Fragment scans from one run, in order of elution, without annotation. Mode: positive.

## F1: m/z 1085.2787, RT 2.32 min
|mass/charge|Abund %|
|:-:|:-:|
|163.037|11|
|374.074|8|
|377.083|100|
|378.087|17|
|379.088|3|
|551.123|9|
|551.624|5|
|747.145|3|

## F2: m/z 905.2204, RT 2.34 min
|mass/charge|Abund %|
|:-:|:-:|
|163.037|100|
|164.041|11|
|374.076|58|
|375.077|8|
|383.081|2|
|393.051|3|
|411.059|6|
|429.075|4|
|551.121|37|
|551.623|23|
|552.127|9|
|567.107|4|
|585.112|19|
|586.117|3|
|747.143|25|
|748.151|7|
|749.148|3|

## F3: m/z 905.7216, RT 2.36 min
|mass/charge|Abund %|
|:-:|:-:|
|163.037|100|
|164.040|7|
|374.076|65|
|375.075|7|
|383.077|3|
|393.049|3|
|411.062|6|
|429.071|4|
|551.123|34|
|551.624|24|
|552.124|13|
|552.628|4|
|567.104|7|
|585.113|21|
|586.120|4|
|747.146|24|
|748.148|8|
|749.160|3|

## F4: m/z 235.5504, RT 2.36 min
|mass/charge|Abund %|
|:-:|:-:|
|89.037|8|
|107.046|5|
|117.033|15|
|124.991|30|
|135.042|29|
|143.000|7|
|144.978|6|
|145.027|22|
|151.003|8|
|152.982|8|
|161.006|8|
|163.037|100|
|167.002|17|
|169.016|5|
|185.016|5|
|200.985|5|
|213.005|12|
|231.016|14|

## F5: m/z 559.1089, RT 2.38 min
|mass/charge|Abund %|
|:-:|:-:|
|117.034|3|
|135.042|5|
|145.026|7|
|163.037|100|
|164.040|14|
|302.994|3|
|330.988|5|
|363.015|4|
|377.080|5|
|378.989|4|
|391.011|4|
|409.021|15|
|410.031|5|

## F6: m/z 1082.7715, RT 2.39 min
|mass/charge|Abund %|
|:-:|:-:|
|163.037|9|
|374.075|10|
|377.083|100|
|378.087|16|
|379.088|2|
|551.122|12|
|551.625|6|
|552.126|3|
|747.144|3|

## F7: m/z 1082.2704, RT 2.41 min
|mass/charge|Abund %|
|:-:|:-:|
|163.038|10|
|374.075|10|
|377.083|100|
|378.087|14|
|551.123|12|
|551.624|8|
|552.125|3|
|747.141|2|

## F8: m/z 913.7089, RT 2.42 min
|mass/charge|Abund %|
|:-:|:-:|
|163.037|100|
|164.041|14|
|355.101|9|
|377.079|4|
|378.990|6|
|391.015|2|
|409.019|21|
|410.023|3|
|559.109|2|
|571.055|13|
|572.057|4|
|573.064|2|
|583.069|3|
|589.068|4|
|601.082|3|
|763.118|25|
|764.120|9|
|765.131|4|

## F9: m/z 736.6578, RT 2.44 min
|mass/charge|Abund %|
|:-:|:-:|
|145.029|4|
|163.037|100|
|164.041|12|
|359.072|4|
|372.995|4|
|377.083|73|
|378.086|63|
|378.991|6|
|379.089|75|
|380.091|15|
|391.008|4|
|409.020|27|
|410.022|8|
|411.017|4|
|571.056|7|
|572.062|4|
|589.065|5|
|622.029|5|

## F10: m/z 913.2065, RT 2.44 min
|mass/charge|Abund %|
|:-:|:-:|
|145.028|3|
|163.037|100|
|164.041|8|
|355.101|11|
|377.085|4|
|378.985|5|
|391.014|3|
|409.020|23|
|410.020|8|
|427.033|3|
|559.104|3|
|559.616|3|
|571.052|12|
|589.064|5|
|601.081|4|
|763.120|30|
|764.118|8|
|765.116|5|

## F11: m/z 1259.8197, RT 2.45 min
|mass/charge|Abund %|
|:-:|:-:|
|163.038|33|
|164.041|5|
|374.074|44|
|375.079|5|
|383.078|2|
|551.122|100|
|551.624|53|
|552.125|26|
|552.632|3|
|553.121|3|
|585.113|5|
|747.147|11|
|748.141|4|

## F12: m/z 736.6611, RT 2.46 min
|mass/charge|Abund %|
|:-:|:-:|
|145.025|4|
|163.038|100|
|164.041|8|
|185.016|3|
|361.080|3|
|377.084|55|
|378.087|58|
|378.994|6|
|379.090|49|
|379.992|3|
|380.092|12|
|409.020|19|
|410.025|4|
|427.029|3|
|571.058|5|
|572.057|3|
|589.063|5|
|622.028|3|

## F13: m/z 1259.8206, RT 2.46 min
|mass/charge|Abund %|
|:-:|:-:|
|163.037|43|
|164.040|10|
|355.104|3|
|374.075|46|
|375.084|4|
|551.123|100|
|551.626|58|
|552.127|29|
|552.630|6|
|553.131|2|
|553.627|2|
|567.099|2|
|585.119|8|
|747.143|12|
|748.155|4|

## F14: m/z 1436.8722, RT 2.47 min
|mass/charge|Abund %|
|:-:|:-:|
|163.038|23|
|164.040|3|
|355.100|12|
|356.105|3|
|374.075|29|
|375.073|2|
|377.083|21|
|379.092|2|
|551.123|100|
|551.626|48|
|552.126|24|
|552.625|7|
|553.128|5|
|553.622|3|
|747.147|7|

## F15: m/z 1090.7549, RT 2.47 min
|mass/charge|Abund %|
|:-:|:-:|
|163.037|32|
|164.041|4|
|355.100|6|
|374.070|2|
|377.084|100|
|378.086|62|
|379.089|34|
|380.091|6|
|409.016|2|
|551.123|3|
|559.107|5|
|559.603|2|
|571.046|3|
|747.144|3|
|763.118|13|
|764.125|8|
|765.122|4|

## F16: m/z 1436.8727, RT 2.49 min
|mass/charge|Abund %|
|:-:|:-:|
|163.037|41|
|164.041|3|
|355.101|14|
|374.075|37|
|375.074|4|
|377.085|24|
|378.086|6|
|551.123|100|
|551.625|61|
|552.127|22|
|552.627|8|
|553.123|4|
|585.117|6|
|728.177|3|
|729.172|4|
|731.182|3|
|747.148|12|
|748.142|4|

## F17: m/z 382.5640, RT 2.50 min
|mass/charge|Abund %|
|:-:|:-:|
|117.032|9|
|135.043|23|
|139.078|6|
|145.026|19|
|163.037|100|
|164.042|10|
|177.054|21|
|234.967|8|
|252.978|8|

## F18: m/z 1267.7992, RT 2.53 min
|mass/charge|Abund %|
|:-:|:-:|
|163.037|100|
|164.044|5|
|355.102|22|
|356.105|9|
|377.083|30|
|378.081|8|
|409.017|5|
|558.606|5|
|559.110|33|
|559.615|12|
|560.105|8|
|747.141|17|
|748.148|5|
|763.119|35|
|764.116|12|
|765.125|12|

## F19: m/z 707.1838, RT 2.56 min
|mass/charge|Abund %|
|:-:|:-:|
|139.038|36|
|163.037|100|
|164.040|15|
|183.065|8|
|193.049|11|
|195.065|21|
|203.033|5|
|207.065|13|
|208.072|6|
|283.060|6|
|295.059|18|
|323.058|19|
|333.098|11|
|351.135|6|
|351.175|7|
|353.187|5|
|377.085|12|
|622.031|12|

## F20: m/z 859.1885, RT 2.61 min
|mass/charge|Abund %|
|:-:|:-:|
|163.036|14|
|303.050|7|
|325.029|9|
|343.047|3|
|374.073|4|
|411.069|3|
|466.110|3|
|467.107|3|
|487.084|46|
|488.089|11|
|505.094|100|
|505.224|3|
|506.102|24|
|507.097|7|
|551.125|4|
|585.104|3|

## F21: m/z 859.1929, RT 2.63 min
|mass/charge|Abund %|
|:-:|:-:|
|163.038|10|
|303.049|6|
|325.031|12|
|326.031|3|
|374.076|4|
|377.083|4|
|393.049|2|
|487.082|38|
|488.090|13|
|489.089|3|
|505.096|100|
|506.100|21|
|507.092|6|
|551.122|2|
|551.628|3|
|585.109|3|
|622.023|3|
|747.140|3|

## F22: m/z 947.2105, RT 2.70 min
|mass/charge|Abund %|
|:-:|:-:|
|163.038|6|
|303.048|100|
|304.052|15|
|305.055|6|
|399.055|2|
|425.145|2|
|465.102|40|
|466.105|7|
|467.106|2|
|595.123|2|

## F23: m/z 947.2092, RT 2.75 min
|mass/charge|Abund %|
|:-:|:-:|
|163.037|4|
|303.049|100|
|304.058|11|
|305.055|2|
|323.146|2|
|465.102|52|
|466.103|15|
|467.113|2|
|487.092|3|

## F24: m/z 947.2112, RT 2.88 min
|mass/charge|Abund %|
|:-:|:-:|
|287.051|3|
|303.049|100|
|304.052|18|
|305.052|2|
|317.067|2|
|435.083|3|
|465.102|49|
|466.108|12|
|487.083|4|

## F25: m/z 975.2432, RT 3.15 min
|mass/charge|Abund %|
|:-:|:-:|
|317.064|100|
|318.068|18|
|319.071|2|
|479.118|56|
|480.121|16|
|481.122|3|

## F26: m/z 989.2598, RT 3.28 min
|mass/charge|Abund %|
|:-:|:-:|
|317.065|39|
|318.067|7|
|331.080|100|
|332.083|22|
|333.085|4|
|479.118|20|
|480.121|5|
|493.133|50|
|494.137|14|
|495.138|3|
|661.156|9|
|662.159|6|
|663.161|2|
|823.208|3|
|824.210|4|

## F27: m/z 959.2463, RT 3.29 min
|mass/charge|Abund %|
|:-:|:-:|
|301.070|28|
|302.075|6|
|317.064|100|
|318.069|18|
|319.071|3|
|331.080|87|
|332.083|17|
|449.108|43|
|450.110|9|
|451.109|3|
|463.123|16|
|464.129|3|
|479.118|6|
|493.135|44|
|494.135|11|
|495.140|3|
|631.112|3|
|795.182|3|

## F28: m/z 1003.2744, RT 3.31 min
|mass/charge|Abund %|
|:-:|:-:|
|331.081|100|
|332.084|19|
|333.085|2|
|493.133|63|
|494.137|14|
|495.139|3|
|533.125|2|

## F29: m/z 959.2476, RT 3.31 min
|mass/charge|Abund %|
|:-:|:-:|
|301.069|8|
|302.073|2|
|317.064|50|
|318.068|7|
|331.080|100|
|332.084|22|
|333.087|3|
|449.107|24|
|450.111|5|
|463.123|6|
|493.133|57|
|494.137|14|
|495.140|3|

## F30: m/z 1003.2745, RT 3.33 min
|mass/charge|Abund %|
|:-:|:-:|
|331.080|100|
|332.084|17|
|333.085|3|
|493.133|57|
|494.136|15|
|495.139|3|

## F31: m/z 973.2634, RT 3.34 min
|mass/charge|Abund %|
|:-:|:-:|
|301.069|89|
|302.073|14|
|303.075|3|
|317.066|4|
|331.081|100|
|332.084|17|
|333.087|2|
|449.109|2|
|463.123|66|
|464.127|14|
|465.126|3|
|493.133|44|
|494.136|12|
|495.137|3|

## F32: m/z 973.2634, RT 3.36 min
|mass/charge|Abund %|
|:-:|:-:|
|301.070|56|
|302.071|9|
|317.069|3|
|331.080|100|
|332.083|19|
|333.086|3|
|463.122|50|
|464.125|13|
|465.129|2|
|493.133|42|
|494.137|14|
|495.137|3|

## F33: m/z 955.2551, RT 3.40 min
|mass/charge|Abund %|
|:-:|:-:|
|301.069|14|
|317.066|10|
|331.080|100|
|332.084|19|
|449.106|4|
|463.124|12|
|464.129|3|
|493.133|46|
|494.135|10|
|631.148|5|
|632.144|2|
|661.155|10|
|662.162|4|
|793.200|7|
|794.203|3|
|795.177|3|
|823.203|2|
|955.246|4|

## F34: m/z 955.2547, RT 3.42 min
|mass/charge|Abund %|
|:-:|:-:|
|301.069|10|
|317.063|5|
|331.080|100|
|332.084|17|
|333.085|3|
|449.111|3|
|463.122|14|
|493.133|41|
|494.134|9|
|631.143|5|
|641.131|2|
|661.157|12|
|662.159|4|
|793.195|8|
|794.203|2|
|795.183|4|
|823.217|2|
|955.252|4|

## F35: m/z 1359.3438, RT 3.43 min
|mass/charge|Abund %|
|:-:|:-:|
|331.080|100|
|332.083|22|
|333.090|2|
|463.123|4|
|493.133|86|
|494.136|16|
|495.138|4|

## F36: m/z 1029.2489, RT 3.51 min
|mass/charge|Abund %|
|:-:|:-:|
|163.038|31|
|179.032|42|
|289.068|88|
|301.071|19|
|313.065|22|
|323.054|100|
|331.081|36|
|341.065|32|
|407.075|41|
|409.090|48|
|433.091|28|
|449.086|18|
|451.103|70|
|452.102|21|
|463.124|20|
|549.192|22|
|569.107|39|
|587.114|21|

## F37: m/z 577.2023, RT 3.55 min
|mass/charge|Abund %|
|:-:|:-:|
|119.046|13|
|135.041|13|
|139.037|10|
|146.058|11|
|147.043|41|
|163.037|12|
|165.053|20|
|175.035|22|
|188.068|100|
|189.072|12|
|193.046|13|
|205.095|56|
|331.081|41|
|333.126|15|
|351.132|16|
|361.119|19|
|379.126|13|
|397.138|22|

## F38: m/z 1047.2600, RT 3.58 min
|mass/charge|Abund %|
|:-:|:-:|
|127.036|4|
|139.037|3|
|181.048|7|
|247.058|6|
|289.070|11|
|291.081|3|
|301.067|4|
|331.078|8|
|349.090|8|
|371.069|9|
|407.076|3|
|409.093|4|
|427.095|5|
|451.103|3|
|533.126|100|
|534.129|47|
|535.130|9|
|579.150|4|

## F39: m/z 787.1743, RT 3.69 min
|mass/charge|Abund %|
|:-:|:-:|
|135.115|3|
|269.045|4|
|331.087|3|
|355.173|3|
|359.055|3|
|387.048|4|
|388.059|3|
|405.056|8|
|415.040|9|
|433.055|3|
|451.065|6|
|451.154|9|
|579.114|13|
|580.119|3|
|625.119|100|
|626.122|30|
|627.127|8|
|787.174|5|

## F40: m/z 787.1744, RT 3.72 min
|mass/charge|Abund %|
|:-:|:-:|
|147.043|5|
|151.036|5|
|181.046|5|
|269.046|8|
|319.045|6|
|355.173|11|
|387.045|5|
|405.059|10|
|415.045|11|
|451.162|17|
|452.162|7|
|457.107|7|
|579.112|11|
|580.119|10|
|607.107|6|
|625.119|100|
|626.122|41|
|627.122|11|

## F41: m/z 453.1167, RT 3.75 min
|mass/charge|Abund %|
|:-:|:-:|
|123.042|4|
|137.022|6|
|147.042|4|
|163.037|14|
|165.017|4|
|165.051|5|
|191.032|63|
|192.036|7|
|221.043|4|
|259.060|9|
|301.069|6|
|318.067|3|
|319.044|100|
|320.048|18|
|321.048|4|
|333.079|6|
|343.081|5|
|451.157|24|

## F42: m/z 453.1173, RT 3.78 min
|mass/charge|Abund %|
|:-:|:-:|
|123.042|9|
|137.022|8|
|147.044|5|
|151.145|5|
|153.016|7|
|163.035|12|
|165.053|7|
|169.159|6|
|191.031|48|
|192.037|6|
|259.055|7|
|267.118|6|
|273.036|5|
|301.072|7|
|319.043|100|
|320.045|15|
|333.078|11|
|451.157|53|

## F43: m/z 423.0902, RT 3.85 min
|mass/charge|Abund %|
|:-:|:-:|
|93.068|7|
|163.108|5|
|174.027|8|
|175.033|15|
|176.037|5|
|185.041|6|
|187.105|5|
|195.101|4|
|227.050|7|
|257.044|5|
|271.040|17|
|337.084|23|
|338.094|6|
|339.119|4|
|347.080|4|
|379.100|100|
|380.106|9|
|423.088|51|

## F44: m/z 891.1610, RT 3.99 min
|mass/charge|Abund %|
|:-:|:-:|
|147.041|3|
|163.038|2|
|164.041|2|
|267.121|4|
|271.111|3|
|273.077|3|
|303.047|62|
|304.052|12|
|325.033|13|
|371.133|2|
|399.065|2|
|441.121|5|
|457.073|100|
|457.155|2|
|458.078|23|
|459.075|6|
|495.188|2|
|629.054|5|

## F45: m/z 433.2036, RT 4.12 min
|mass/charge|Abund %|
|:-:|:-:|
|98.972|2|
|123.040|5|
|127.037|2|
|155.025|1|
|211.086|2|
|234.085|3|
|271.056|4|
|275.073|2|
|287.056|2|
|288.058|1|
|301.160|2|
|303.048|30|
|304.055|4|
|335.098|3|
|387.199|2|
|388.197|1|
|431.190|6|
|433.203|100|

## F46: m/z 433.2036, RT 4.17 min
|mass/charge|Abund %|
|:-:|:-:|
|107.048|2|
|119.084|2|
|123.079|2|
|147.041|3|
|149.021|2|
|153.126|2|
|183.062|2|
|197.077|3|
|209.076|2|
|271.112|2|
|301.074|3|
|303.051|23|
|304.049|4|
|317.122|2|
|431.186|3|
|433.204|100|

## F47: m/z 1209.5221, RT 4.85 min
|mass/charge|Abund %|
|:-:|:-:|
|231.050|5|
|405.099|7|
|449.086|6|
|451.109|13|
|781.394|19|
|782.390|7|
|783.416|13|
|784.400|6|
|799.402|7|
|1165.535|9|
|1166.530|8|
|1209.515|100|

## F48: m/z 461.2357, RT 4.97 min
|mass/charge|Abund %|
|:-:|:-:|
|137.057|3|
|147.042|3|
|151.074|11|
|153.020|3|
|181.080|3|
|217.077|3|
|301.065|5|
|303.060|7|
|331.077|7|
|461.236|100|

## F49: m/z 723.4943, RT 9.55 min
|mass/charge|Abund %|
|:-:|:-:|
|123.041|14|
|148.995|100|
|195.098|5|
|197.076|8|
|209.077|8|
|237.108|5|
|323.146|6|
|467.254|12|
|549.488|10|
|550.492|6|
|575.505|25|
|576.509|12|
|577.508|5|
|597.487|63|
|598.486|23|
|599.501|24|
|601.517|18|
|723.494|56|

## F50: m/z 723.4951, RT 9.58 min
|mass/charge|Abund %|
|:-:|:-:|
|123.040|7|
|137.056|8|
|148.996|100|
|181.083|5|
|193.085|6|
|197.078|7|
|209.078|6|
|223.092|6|
|263.237|7|
|467.252|13|
|549.490|10|
|575.503|33|
|576.508|15|
|597.486|78|
|598.488|30|
|599.501|17|
|601.521|19|
|723.495|79|

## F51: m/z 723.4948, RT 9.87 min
|mass/charge|Abund %|
|:-:|:-:|
|95.084|5|
|109.100|5|
|123.041|8|
|148.995|100|
|167.007|4|
|197.078|4|
|255.117|4|
|263.236|4|
|443.252|5|
|467.252|10|
|575.501|29|
|576.506|11|
|597.486|67|
|598.489|27|
|599.502|13|
|601.517|17|
|615.492|5|
|723.494|71|

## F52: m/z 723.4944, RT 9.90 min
|mass/charge|Abund %|
|:-:|:-:|
|109.100|5|
|123.040|6|
|123.115|5|
|148.996|100|
|197.074|5|
|263.236|5|
|443.252|6|
|467.251|11|
|549.486|4|
|575.502|37|
|576.506|14|
|577.513|5|
|597.486|88|
|598.490|31|
|599.498|14|
|601.520|17|
|615.498|5|
|723.493|85|

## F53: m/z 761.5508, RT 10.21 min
|mass/charge|Abund %|
|:-:|:-:|
|109.099|3|
|123.039|6|
|137.055|5|
|183.040|5|
|184.072|64|
|185.076|4|
|197.077|6|
|209.079|4|
|211.093|3|
|223.092|3|
|239.236|5|
|253.102|4|
|263.235|3|
|313.274|5|
|385.180|4|
|575.503|100|
|576.507|40|
|577.508|9|

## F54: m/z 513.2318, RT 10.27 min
|mass/charge|Abund %|
|:-:|:-:|
|97.064|23|
|113.058|23|
|121.060|25|
|123.041|100|
|123.078|24|
|137.056|32|
|179.067|24|
|181.081|41|
|193.081|34|
|195.098|45|
|197.076|51|
|209.077|45|
|223.093|43|
|237.107|43|
|253.102|29|
|267.119|33|
|325.160|30|
|511.250|21|

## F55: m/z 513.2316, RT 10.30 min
|mass/charge|Abund %|
|:-:|:-:|
|123.040|100|
|137.056|48|
|165.050|27|
|177.086|22|
|179.067|26|
|181.082|61|
|193.079|29|
|195.098|23|
|197.078|45|
|209.076|47|
|235.131|37|
|237.109|58|
|251.123|28|
|253.106|24|
|265.103|25|
|267.119|43|
|297.131|22|
|311.148|28|

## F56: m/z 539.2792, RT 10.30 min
|mass/charge|Abund %|
|:-:|:-:|
|123.040|42|
|137.057|41|
|181.082|27|
|193.081|24|
|195.096|22|
|197.077|28|
|209.078|31|
|237.107|58|
|251.124|22|
|267.119|23|
|279.120|34|
|279.156|20|
|281.136|20|
|282.278|100|
|295.116|22|
|295.150|59|
|299.305|28|
|537.265|25|

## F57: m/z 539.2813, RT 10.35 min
|mass/charge|Abund %|
|:-:|:-:|
|123.039|28|
|179.067|15|
|179.101|19|
|181.082|17|
|193.080|22|
|195.098|27|
|209.076|28|
|237.109|32|
|251.123|20|
|253.103|19|
|267.119|15|
|282.277|100|
|283.281|19|
|293.135|15|
|295.115|34|
|295.151|20|
|299.305|19|
|539.275|16|

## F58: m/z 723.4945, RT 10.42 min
|mass/charge|Abund %|
|:-:|:-:|
|95.084|5|
|123.040|7|
|123.115|4|
|148.996|100|
|197.076|5|
|237.108|4|
|263.234|6|
|443.250|5|
|467.250|12|
|575.503|29|
|576.508|11|
|597.484|61|
|598.489|25|
|599.501|21|
|600.511|7|
|601.521|16|
|615.500|4|
|723.494|65|

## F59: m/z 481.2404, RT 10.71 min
|mass/charge|Abund %|
|:-:|:-:|
|123.039|62|
|123.079|44|
|137.056|25|
|179.067|41|
|179.101|21|
|181.081|32|
|193.082|34|
|195.099|24|
|209.077|34|
|221.111|22|
|223.092|20|
|235.129|32|
|237.108|66|
|251.124|25|
|279.118|23|
|295.151|27|
|351.178|26|
|479.281|100|

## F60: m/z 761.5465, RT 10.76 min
|mass/charge|Abund %|
|:-:|:-:|
|81.069|3|
|109.100|2|
|123.040|5|
|123.114|3|
|137.055|3|
|183.042|5|
|184.071|15|
|197.078|4|
|209.078|5|
|237.108|3|
|239.235|5|
|263.235|4|
|271.114|3|
|381.187|3|
|385.184|2|
|575.503|100|
|576.507|38|
|577.510|7|

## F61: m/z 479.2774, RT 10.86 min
|mass/charge|Abund %|
|:-:|:-:|
|91.052|8|
|109.100|8|
|123.040|9|
|123.078|7|
|179.067|10|
|181.085|8|
|193.082|10|
|224.117|35|
|225.124|27|
|226.131|11|
|235.128|9|
|237.107|9|
|254.152|11|
|303.150|7|
|374.218|7|
|421.205|11|
|422.209|14|
|479.280|100|

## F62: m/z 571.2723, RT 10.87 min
|mass/charge|Abund %|
|:-:|:-:|
|95.084|39|
|97.063|48|
|99.043|39|
|123.040|100|
|123.079|52|
|137.055|58|
|181.082|90|
|195.098|51|
|197.078|69|
|209.078|51|
|223.094|57|
|237.109|73|
|267.119|46|
|295.117|42|
|295.150|60|
|311.145|78|
|323.144|48|
|329.158|81|

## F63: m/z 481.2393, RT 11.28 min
|mass/charge|Abund %|
|:-:|:-:|
|97.064|15|
|123.040|51|
|123.079|24|
|137.055|17|
|177.087|18|
|179.066|25|
|179.104|16|
|181.083|19|
|193.084|21|
|209.078|18|
|224.118|40|
|225.125|28|
|235.130|14|
|237.108|44|
|249.109|15|
|254.152|19|
|277.137|14|
|479.281|100|

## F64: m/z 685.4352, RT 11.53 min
|mass/charge|Abund %|
|:-:|:-:|
|123.039|6|
|137.056|4|
|181.081|3|
|193.082|3|
|197.077|3|
|209.078|3|
|223.092|2|
|237.109|4|
|253.103|3|
|255.120|2|
|311.148|3|
|323.145|3|
|329.154|2|
|341.156|3|
|367.170|2|
|369.183|2|
|385.184|2|
|685.436|100|

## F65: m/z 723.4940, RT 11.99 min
|mass/charge|Abund %|
|:-:|:-:|
|123.040|15|
|137.054|11|
|148.996|100|
|197.077|11|
|237.109|13|
|295.150|9|
|323.145|8|
|443.255|9|
|467.248|13|
|551.329|9|
|575.502|28|
|576.507|15|
|597.488|76|
|598.488|19|
|599.500|16|
|607.390|8|
|685.433|9|
|723.494|82|

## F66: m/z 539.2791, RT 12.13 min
|mass/charge|Abund %|
|:-:|:-:|
|123.040|39|
|177.088|16|
|179.065|17|
|181.083|26|
|195.099|29|
|209.076|21|
|223.093|17|
|237.107|39|
|251.125|22|
|279.120|18|
|282.279|100|
|283.282|23|
|293.134|16|
|295.116|17|
|295.150|34|
|299.304|20|
|537.255|18|
|539.274|18|

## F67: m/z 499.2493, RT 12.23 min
|mass/charge|Abund %|
|:-:|:-:|
|121.061|35|
|123.041|100|
|137.055|53|
|179.066|52|
|181.083|58|
|193.079|33|
|195.096|42|
|197.076|65|
|209.077|52|
|221.114|30|
|223.093|46|
|235.128|25|
|237.108|87|
|251.124|26|
|253.103|36|
|295.151|45|
|311.145|27|
|497.270|25|

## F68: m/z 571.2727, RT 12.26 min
|mass/charge|Abund %|
|:-:|:-:|
|123.039|100|
|137.055|59|
|179.064|36|
|181.082|71|
|193.083|37|
|195.097|66|
|197.077|72|
|209.076|74|
|223.093|30|
|237.108|81|
|251.123|30|
|253.103|28|
|267.118|55|
|295.115|31|
|295.151|39|
|311.146|56|
|323.146|32|
|329.155|49|

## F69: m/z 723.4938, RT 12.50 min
|mass/charge|Abund %|
|:-:|:-:|
|123.040|25|
|137.056|17|
|148.996|100|
|181.081|15|
|193.081|10|
|197.076|19|
|209.077|16|
|237.108|12|
|267.120|13|
|367.170|10|
|467.251|11|
|575.505|36|
|576.508|15|
|597.486|57|
|598.492|24|
|685.435|15|
|721.363|11|
|723.495|65|

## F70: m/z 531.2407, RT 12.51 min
|mass/charge|Abund %|
|:-:|:-:|
|123.039|100|
|137.056|43|
|179.067|31|
|181.081|28|
|195.097|27|
|197.076|57|
|209.078|42|
|211.094|28|
|223.092|33|
|237.109|41|
|239.088|25|
|255.120|25|
|267.120|35|
|295.151|23|
|329.155|26|
|529.265|24|
|529.424|39|
|529.451|32|

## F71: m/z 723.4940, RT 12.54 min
|mass/charge|Abund %|
|:-:|:-:|
|123.040|22|
|137.055|16|
|148.996|100|
|193.082|13|
|197.076|16|
|209.077|11|
|237.105|19|
|255.118|11|
|267.118|13|
|323.145|16|
|329.154|10|
|385.183|11|
|467.251|14|
|575.504|23|
|597.485|56|
|598.489|33|
|685.440|13|
|723.495|62|

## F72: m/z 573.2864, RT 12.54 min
|mass/charge|Abund %|
|:-:|:-:|
|123.040|100|
|137.055|48|
|165.051|29|
|181.081|46|
|193.081|32|
|195.098|51|
|197.078|62|
|209.077|52|
|223.093|46|
|237.107|54|
|251.124|32|
|253.104|33|
|255.117|42|
|283.114|28|
|295.149|36|
|311.145|32|
|329.155|52|
|573.286|25|

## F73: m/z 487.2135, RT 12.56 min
|mass/charge|Abund %|
|:-:|:-:|
|123.040|81|
|137.056|47|
|179.067|36|
|181.081|41|
|193.081|30|
|195.099|26|
|197.078|50|
|209.077|100|
|211.091|21|
|223.091|43|
|237.108|31|
|238.111|17|
|255.120|32|
|267.119|24|
|281.132|19|
|283.114|37|
|297.130|19|
|357.153|21|

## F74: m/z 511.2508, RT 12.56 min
|mass/charge|Abund %|
|:-:|:-:|
|123.039|100|
|137.054|35|
|179.066|19|
|181.082|37|
|193.082|33|
|195.096|22|
|197.077|41|
|209.077|45|
|221.111|17|
|223.091|18|
|237.107|30|
|251.123|32|
|253.100|22|
|265.103|27|
|267.117|49|
|279.117|27|
|309.166|16|
|509.258|31|

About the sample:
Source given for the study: food metagenome
Mass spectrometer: maXis
Preparation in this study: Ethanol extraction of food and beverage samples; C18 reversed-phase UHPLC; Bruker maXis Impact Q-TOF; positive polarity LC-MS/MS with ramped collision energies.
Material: food and beverage
Extract: ethanol
Method: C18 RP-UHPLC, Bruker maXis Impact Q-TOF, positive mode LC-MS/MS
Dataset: Global Foodomics dataset 3500
Tags: food
